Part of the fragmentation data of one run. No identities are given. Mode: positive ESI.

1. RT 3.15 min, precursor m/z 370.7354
peak 133.0867 100 / peak 177.1110 83 / peak 89.0602 48 / peak 221.1358 42 / peak 362.2226 42 / peak 155.1005 17 / peak 199.1231 16 / peak 369.1869 16 / peak 131.0706 14 / peak 310.1833 11 / peak 130.0840 10 / peak 327.2086 10 / peak 355.2310 10 / peak 175.0944 9 / peak 134.0822 9 / peak 87.0417 9 / peak 265.1658 9 / peak 362.7168 9 / peak 124.0834 8 / peak 90.0632 8 / peak 197.1296 8 / peak 353.2151 7 / peak 223.8844 6 / peak 228.1188 6 / peak 326.2113 6 / peak 255.1298 6 / peak 309.1829 6 / peak 297.2100 5

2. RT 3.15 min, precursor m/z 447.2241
peak 316.1337 100 / peak 447.2190 98 / peak 225.1042 55 / peak 430.1865 43 / peak 261.1076 41 / peak 287.1769 41 / peak 170.0625 40 / peak 216.0991 38 / peak 413.1268 36 / peak 381.2149 35 / peak 271.1059 34 / peak 319.1870 31 / peak 445.2990 31 / peak 180.0862 31 / peak 189.0547 31 / peak 389.9154 31 / peak 371.2576 30 / peak 265.1487 29 / peak 228.1276 29 / peak 184.1574 28 / peak 190.0756 26 / peak 420.2148 26 / peak 428.2537 26 / peak 437.2365 26 / peak 195.1233 25 / peak 263.8593 25 / peak 171.0595 24 / peak 249.1676 24

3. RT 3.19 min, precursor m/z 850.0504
peak 807.9990 100 / peak 850.0532 68 / peak 226.1013 25 / peak 809.0077 25 / peak 692.6180 18 / peak 675.9730 17 / peak 119.0830 16 / peak 247.9342 14 / peak 453.9377 14 / peak 579.7696 14 / peak 655.9604 14 / peak 813.3238 14 / peak 433.1696 13 / peak 460.0057 13 / peak 847.8835 13 / peak 771.4276 12 / peak 429.2271 11 / peak 175.1087 11 / peak 349.9550 11 / peak 550.1494 11 / peak 743.8590 11 / peak 848.4374 11 / peak 248.9185 11 / peak 212.9140 10 / peak 508.9593 10 / peak 771.7150 10 / peak 778.6262 10 / peak 319.9335 10

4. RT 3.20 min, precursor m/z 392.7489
peak 133.0855 100 / peak 89.0609 48 / peak 177.1131 35 / peak 384.2354 20 / peak 221.1357 14 / peak 309.1919 11 / peak 178.1208 9 / peak 362.7219 9 / peak 384.7291 9 / peak 133.1085 8 / peak 230.1434 8 / peak 174.1151 7 / peak 191.0878 7 / peak 237.2312 7 / peak 199.1284 6 / peak 307.1917 6 / peak 195.1156 6 / peak 330.1819 6 / peak 335.1837 6 / peak 279.2006 5 / peak 340.2149 5 / peak 222.1423 5 / peak 355.1462 5 / peak 243.1676 4 / peak 261.1606 4 / peak 283.1706 4 / peak 143.0700 4 / peak 372.2413 4

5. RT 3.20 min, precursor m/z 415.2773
peak 133.0874 100 / peak 413.1950 54 / peak 188.1150 54 / peak 403.7033 45 / peak 350.2161 40 / peak 227.1100 39 / peak 170.0938 38 / peak 291.9576 38 / peak 339.2492 38 / peak 283.1768 37 / peak 397.2390 36 / peak 245.0471 36 / peak 380.0128 34 / peak 341.2311 34 / peak 162.0876 29 / peak 238.0196 29 / peak 261.1548 29 / peak 353.2158 29 / peak 394.2513 29 / peak 131.0682 27 / peak 89.8683 26 / peak 237.9963 26 / peak 203.1071 25 / peak 355.2277 23 / peak 396.9671 23 / peak 296.2683 16 / peak 241.9346 7

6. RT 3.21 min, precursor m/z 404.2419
peak 89.0595 100 / peak 133.0875 97 / peak 395.2221 96 / peak 395.7248 44 / peak 177.1128 33 / peak 210.1128 28 / peak 276.1546 28 / peak 221.1407 27 / peak 134.0876 25 / peak 384.7402 23 / peak 166.0927 22 / peak 309.1946 21 / peak 265.1677 20 / peak 385.7419 17 / peak 117.0897 15 / peak 341.1115 15 / peak 188.1127 15 / peak 369.1749 14 / peak 87.0619 14 / peak 393.2549 13 / peak 362.2152 13 / peak 307.1834 12 / peak 113.0602 12 / peak 160.0948 12 / peak 327.2031 12 / peak 396.2237 12 / peak 367.2218 11 / peak 320.1858 11

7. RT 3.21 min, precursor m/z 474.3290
peak 457.3116 100 / peak 474.3273 94 / peak 147.1004 46 / peak 306.2180 42 / peak 293.1971 40 / peak 269.1300 36 / peak 231.0485 35 / peak 177.1123 30 / peak 204.1182 29 / peak 269.1838 28 / peak 458.3061 27 / peak 253.0905 26 / peak 221.1326 24 / peak 89.0591 23 / peak 231.0933 22 / peak 437.2806 21 / peak 436.2921 20 / peak 266.1667 20 / peak 416.0303 20 / peak 463.2559 19 / peak 472.3236 19 / peak 299.1894 19 / peak 327.1956 18 / peak 192.1280 18 / peak 366.9409 18 / peak 327.1747 17 / peak 133.0882 17 / peak 240.0799 17

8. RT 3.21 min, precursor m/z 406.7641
peak 405.2484 100 / peak 133.0851 69 / peak 405.1934 21 / peak 288.1602 20 / peak 166.0874 18 / peak 404.7224 15 / peak 396.2398 14 / peak 89.0594 13 / peak 220.1501 13 / peak 221.1312 12 / peak 403.7159 12 / peak 208.0973 11 / peak 305.1650 11 / peak 267.0203 11 / peak 391.3302 10 / peak 133.1151 9 / peak 328.2023 9 / peak 348.9398 8 / peak 397.2366 4 / peak 274.1358 4

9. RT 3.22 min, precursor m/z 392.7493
peak 177.1110 100 / peak 133.0863 69 / peak 89.0605 40 / peak 221.1351 25 / peak 199.1221 22 / peak 89.0761 19 / peak 265.1690 16 / peak 211.0974 15 / peak 207.1228 14 / peak 166.1018 14 / peak 249.1489 13 / peak 390.2732 12 / peak 144.0815 12 / peak 339.1829 12 / peak 124.0821 11 / peak 90.0638 11 / peak 229.1548 11 / peak 139.9992 9 / peak 221.1095 9 / peak 244.1630 9 / peak 392.7546 9 / peak 272.0385 8 / peak 95.0479 8 / peak 309.1877 8 / peak 103.0400 8 / peak 217.1264 8 / peak 167.0173 8 / peak 342.6909 8

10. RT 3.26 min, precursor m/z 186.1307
peak 163.1160 100 / peak 105.0737 64 / peak 117.0794 62 / peak 128.1150 48 / peak 97.1027 43 / peak 168.1120 43 / peak 163.1695 40 / peak 145.1031 38 / peak 99.0626 37 / peak 115.0571 37 / peak 128.9490 37 / peak 142.1014 35 / peak 127.0897 10 / peak 167.1122 6

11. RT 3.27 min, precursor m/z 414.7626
peak 89.0587 100 / peak 177.1098 86 / peak 397.2460 70 / peak 243.1537 70 / peak 398.2435 68 / peak 133.0844 63 / peak 406.2433 56 / peak 195.1183 50 / peak 230.9172 46 / peak 161.1247 44 / peak 168.1046 44 / peak 147.0781 42 / peak 218.1100 40 / peak 133.1024 36 / peak 201.1149 36 / peak 287.1671 34 / peak 237.1380 33 / peak 279.1334 32 / peak 221.1414 30 / peak 200.1179 29 / peak 406.7358 29 / peak 404.7979 29 / peak 407.7849 29 / peak 297.1014 28 / peak 191.0656 27 / peak 171.1033 26 / peak 237.0698 26 / peak 119.0706 25

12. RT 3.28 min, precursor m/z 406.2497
peak 406.2462 100 / peak 133.0821 50 / peak 177.1105 42 / peak 221.1462 32 / peak 227.1449 29 / peak 251.0918 29 / peak 193.0455 27 / peak 135.0963 22 / peak 320.2192 22 / peak 243.1491 22 / peak 89.0596 21 / peak 107.0709 21 / peak 349.2061 21 / peak 199.0927 20 / peak 235.1135 20 / peak 239.1476 20 / peak 404.2263 19 / peak 251.2138 18 / peak 333.8275 18 / peak 149.0278 15 / peak 404.1912 13

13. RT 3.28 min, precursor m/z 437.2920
peak 199.1270 100 / peak 133.0821 90 / peak 219.1264 85 / peak 417.2169 68 / peak 428.7630 66 / peak 435.7282 59 / peak 377.1801 50 / peak 315.1762 49 / peak 251.0751 45 / peak 221.0953 45 / peak 247.0951 45 / peak 343.1797 43 / peak 317.0789 43 / peak 308.9885 40 / peak 337.0063 35 / peak 405.9020 34 / peak 331.0468 33 / peak 435.1951 32 / peak 378.1249 22

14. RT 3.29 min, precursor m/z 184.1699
peak 184.1688 100 / peak 97.9697 12 / peak 141.9600 11 / peak 131.9713 9 / peak 163.0945 8 / peak 127.0934 7 / peak 161.9737 7 / peak 145.1021 5 / peak 162.1509 3 / peak 162.0006 3 / peak 163.1347 1

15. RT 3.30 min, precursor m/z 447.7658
peak 133.0862 100 / peak 177.1119 55 / peak 439.2536 50 / peak 428.7646 36 / peak 436.7808 35 / peak 428.2599 30 / peak 265.1653 24 / peak 89.0580 22 / peak 166.0887 21 / peak 232.1313 19 / peak 210.1196 17 / peak 254.1435 16 / peak 219.1265 16 / peak 419.2233 16 / peak 440.7647 15 / peak 439.7618 14 / peak 80.0551 14 / peak 189.1028 13 / peak 221.1376 12 / peak 305.1524 11 / peak 428.3018 11 / peak 233.1298 11 / peak 417.7115 11 / peak 276.1606 10 / peak 353.2269 10 / peak 222.1346 10 / peak 439.7192 10 / peak 439.2156 9

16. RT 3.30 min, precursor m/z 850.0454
peak 808.0083 100 / peak 809.0068 20 / peak 850.0426 18 / peak 847.4335 14 / peak 846.7609 12 / peak 444.7470 11 / peak 763.7444 11 / peak 692.4252 10 / peak 844.2341 10 / peak 213.1377 9 / peak 267.0936 9 / peak 399.2885 9 / peak 846.9249 9 / peak 523.9432 9 / peak 319.9232 8 / peak 583.9708 8 / peak 676.9685 8 / peak 511.2583 8 / peak 798.7430 8 / peak 734.8539 8 / peak 591.3080 8 / peak 848.4689 7 / peak 451.9514 7 / peak 377.1970 7 / peak 366.9880 7 / peak 451.9249 7 / peak 228.1307 7 / peak 629.0554 6

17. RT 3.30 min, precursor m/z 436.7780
peak 133.0871 100 / peak 177.1105 39 / peak 221.1364 34 / peak 89.0600 32 / peak 428.2602 25 / peak 435.2111 13 / peak 199.1248 12 / peak 188.0744 9 / peak 428.7664 8 / peak 130.0841 7 / peak 173.0903 7 / peak 266.1723 7 / peak 283.1808 7 / peak 102.0683 6 / peak 435.1554 6 / peak 210.1154 6 / peak 89.0918 5 / peak 406.2476 5 / peak 331.1993 5 / peak 230.1318 5 / peak 222.1342 5 / peak 395.2211 5 / peak 239.1510 5 / peak 103.0381 5 / peak 376.2048 5 / peak 261.0727 4 / peak 401.2258 4 / peak 371.2367 4

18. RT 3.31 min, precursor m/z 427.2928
peak 133.0856 100 / peak 89.0590 45 / peak 177.1133 36 / peak 221.1370 27 / peak 80.0548 18 / peak 199.1364 14 / peak 265.1588 11 / peak 168.1052 9 / peak 155.0963 9 / peak 156.1042 8 / peak 161.1254 8 / peak 204.1333 8 / peak 102.0693 7 / peak 226.1029 7 / peak 228.1063 7 / peak 397.2574 7 / peak 103.0785 6 / peak 195.1487 6 / peak 243.1454 6 / peak 177.0883 6 / peak 283.1602 6 / peak 359.1729 6 / peak 427.2879 6 / peak 309.1682 6 / peak 213.1295 6 / peak 267.1735 5 / peak 144.0782 5 / peak 369.2430 5

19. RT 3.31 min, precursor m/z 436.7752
peak 133.0855 100 / peak 89.0592 89 / peak 177.1124 67 / peak 243.1492 36 / peak 265.1649 27 / peak 221.1396 26 / peak 428.2611 25 / peak 175.0944 24 / peak 117.0911 23 / peak 232.1302 22 / peak 435.2143 19 / peak 219.1202 16 / peak 309.1866 15 / peak 124.0818 13 / peak 222.1434 12 / peak 134.0905 11 / peak 173.0789 11 / peak 416.7963 11 / peak 283.1775 11 / peak 176.1180 11 / peak 279.1077 10 / peak 436.7810 10 / peak 429.2544 10 / peak 208.1369 9 / peak 384.2327 9 / peak 435.1532 9 / peak 428.7747 9 / peak 362.2353 8

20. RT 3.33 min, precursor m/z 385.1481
peak 385.1484 100 / peak 205.1250 20 / peak 351.1771 13 / peak 220.0450 12 / peak 303.2009 12 / peak 322.2642 10 / peak 231.0768 10 / peak 246.1590 10 / peak 329.1407 9 / peak 331.6602 7 / peak 205.2363 7 / peak 322.0151 7 / peak 313.9690 7 / peak 278.1816 5 / peak 349.1850 4 / peak 239.2783 3 / peak 240.0116 3

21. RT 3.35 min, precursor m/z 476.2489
peak 476.2482 100 / peak 352.2710 44 / peak 193.0502 43 / peak 473.2737 36 / peak 133.0834 26 / peak 370.6803 26 / peak 87.0410 25 / peak 327.2035 22 / peak 157.0856 22 / peak 430.9986 21 / peak 237.0770 20 / peak 263.1127 20 / peak 368.1678 20 / peak 473.7617 20 / peak 457.8286 20 / peak 155.0676 19 / peak 177.1141 19 / peak 247.0201 19 / peak 134.8922 19 / peak 344.9249 19 / peak 447.7333 19 / peak 451.1690 19 / peak 133.0617 18 / peak 474.0057 17 / peak 348.1397 14 / peak 442.2849 14 / peak 456.2654 14 / peak 276.1409 13

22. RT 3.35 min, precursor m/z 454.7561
peak 453.1711 100 / peak 133.0872 9 / peak 91.0698 8 / peak 443.7578 8 / peak 234.1206 8 / peak 236.1174 8 / peak 382.7436 7 / peak 294.1890 7 / peak 234.0721 6 / peak 175.0401 6 / peak 365.1108 6 / peak 243.1600 6 / peak 420.7717 6 / peak 432.1759 6 / peak 267.1252 6 / peak 117.0921 5 / peak 415.2605 5 / peak 375.2379 5 / peak 235.1195 5 / peak 446.7710 5 / peak 308.1785 4 / peak 334.9899 4 / peak 444.7621 4 / peak 436.2883 4 / peak 231.0660 4 / peak 305.9916 4 / peak 209.0884 4 / peak 375.1870 4

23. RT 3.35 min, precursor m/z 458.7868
peak 133.0853 100 / peak 177.1124 59 / peak 89.0593 26 / peak 265.1698 23 / peak 450.2815 18 / peak 117.0938 17 / peak 309.1925 17 / peak 221.1359 16 / peak 243.1477 15 / peak 232.1284 12 / peak 124.0799 12 / peak 450.7765 11 / peak 155.1012 10 / peak 175.0969 10 / peak 283.1766 10 / peak 188.0991 9 / peak 176.0826 8 / peak 457.2334 8 / peak 219.1251 7 / peak 327.1955 7 / peak 445.1819 7 / peak 326.2279 7 / peak 353.2320 7 / peak 451.2942 7 / peak 199.1189 6 / peak 145.0451 6 / peak 446.7588 6 / peak 131.0929 6

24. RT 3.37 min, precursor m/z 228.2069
peak 137.9852 100 / peak 183.1507 97 / peak 163.9367 92 / peak 145.9380 88 / peak 111.0415 66 / peak 191.1107 57 / peak 211.0703 51

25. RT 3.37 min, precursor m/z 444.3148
peak 133.0876 100 / peak 427.2957 95 / peak 444.3167 84 / peak 283.1837 39 / peak 89.0597 35 / peak 184.1027 33 / peak 442.3096 32 / peak 370.0438 30 / peak 219.1638 29 / peak 249.1722 28 / peak 134.0922 25 / peak 428.3243 24 / peak 293.2570 24 / peak 299.1587 22 / peak 428.2826 22 / peak 160.9405 22 / peak 379.1337 21 / peak 419.9841 21 / peak 220.1621 21 / peak 193.0438 21 / peak 228.1191 20 / peak 233.1828 20 / peak 363.1844 20 / peak 429.3162 20 / peak 393.2165 19 / peak 202.0652 18 / peak 337.9941 18 / peak 144.0976 18

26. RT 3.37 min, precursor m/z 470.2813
peak 177.1171 100 / peak 89.0595 70 / peak 232.1282 68 / peak 461.2633 61 / peak 133.0859 49 / peak 131.0714 44 / peak 139.0522 43 / peak 221.1412 43 / peak 103.0736 41 / peak 228.1237 37 / peak 265.1845 37 / peak 459.7896 37 / peak 277.1006 36 / peak 175.0705 34 / peak 276.1526 34 / peak 243.1465 34 / peak 470.2879 33 / peak 252.1604 32 / peak 195.1312 30 / peak 383.2507 30 / peak 451.2675 30 / peak 415.1566 29 / peak 460.2892 29 / peak 376.0616 29 / peak 90.0640 28 / peak 309.0314 27 / peak 417.2473 27 / peak 101.0569 27

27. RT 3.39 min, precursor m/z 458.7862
peak 133.0860 100 / peak 191.1215 61 / peak 103.0382 55 / peak 441.2679 53 / peak 456.3374 53 / peak 457.2291 52 / peak 89.0619 42 / peak 450.7569 33 / peak 221.1357 33 / peak 331.2171 31 / peak 103.0648 30 / peak 217.0288 29 / peak 166.0867 26 / peak 199.1266 25 / peak 456.2732 24 / peak 385.2412 23 / peak 426.2296 23 / peak 193.0574 22 / peak 239.1505 22 / peak 252.1412 22 / peak 441.2999 22 / peak 174.9960 22 / peak 438.9289 22 / peak 101.1139 21 / peak 441.2062 21 / peak 219.1223 20 / peak 273.9345 20 / peak 361.1363 20

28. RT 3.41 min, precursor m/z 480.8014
peak 133.0855 100 / peak 221.1393 63 / peak 243.1536 60 / peak 177.1167 55 / peak 89.0594 41 / peak 265.1670 31 / peak 473.2828 25 / peak 188.1038 24 / peak 147.0975 24 / peak 472.2784 20 / peak 406.1924 20 / peak 336.1423 19 / peak 281.0489 17 / peak 472.7885 17 / peak 357.0840 17 / peak 207.1378 17 / peak 228.1214 17 / peak 208.1302 16 / peak 277.0435 16 / peak 293.1990 16 / peak 317.1567 16 / peak 261.1359 15 / peak 428.7426 15 / peak 288.0984 15 / peak 263.1574 15 / peak 333.1253 15 / peak 161.1378 14 / peak 464.7596 14

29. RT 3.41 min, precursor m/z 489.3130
peak 193.0485 100 / peak 475.2108 74 / peak 471.3156 58 / peak 133.0863 47 / peak 237.0751 46 / peak 89.0587 45 / peak 472.2977 36 / peak 483.2895 36 / peak 480.7990 35 / peak 221.1405 25 / peak 489.3130 17 / peak 481.3103 16 / peak 177.1140 13 / peak 254.1429 13 / peak 191.1269 12 / peak 293.1922 12 / peak 472.7878 12 / peak 232.1417 12 / peak 166.0846 11 / peak 317.7026 11 / peak 90.0605 11 / peak 147.1035 11 / peak 413.2762 11 / peak 360.6982 11 / peak 387.7224 11 / peak 481.7918 11 / peak 369.1513 10 / peak 250.1419 10

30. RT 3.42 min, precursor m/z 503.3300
peak 501.7559 100 / peak 131.0726 94 / peak 221.1415 83 / peak 133.0878 77 / peak 476.2488 69 / peak 117.0497 46 / peak 494.2959 42 / peak 487.2504 42 / peak 173.0900 42 / peak 177.1093 41 / peak 385.6947 36 / peak 264.0892 35 / peak 201.0183 35 / peak 219.1219 34 / peak 281.0098 33 / peak 482.3116 33 / peak 380.2126 33 / peak 235.0843 32 / peak 339.1212 31 / peak 175.0998 31 / peak 326.1437 31 / peak 156.0763 30 / peak 166.1079 30 / peak 336.8272 29 / peak 371.9977 29 / peak 501.2845 27 / peak 465.1592 26 / peak 397.2466 25

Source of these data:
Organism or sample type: Homo sapiens
Acquired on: maXis
Study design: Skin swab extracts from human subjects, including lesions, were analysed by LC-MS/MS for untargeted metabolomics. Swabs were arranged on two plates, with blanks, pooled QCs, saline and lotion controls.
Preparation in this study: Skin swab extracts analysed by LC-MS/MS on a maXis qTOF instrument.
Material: skin swab extract
Title: skin swabs
Repository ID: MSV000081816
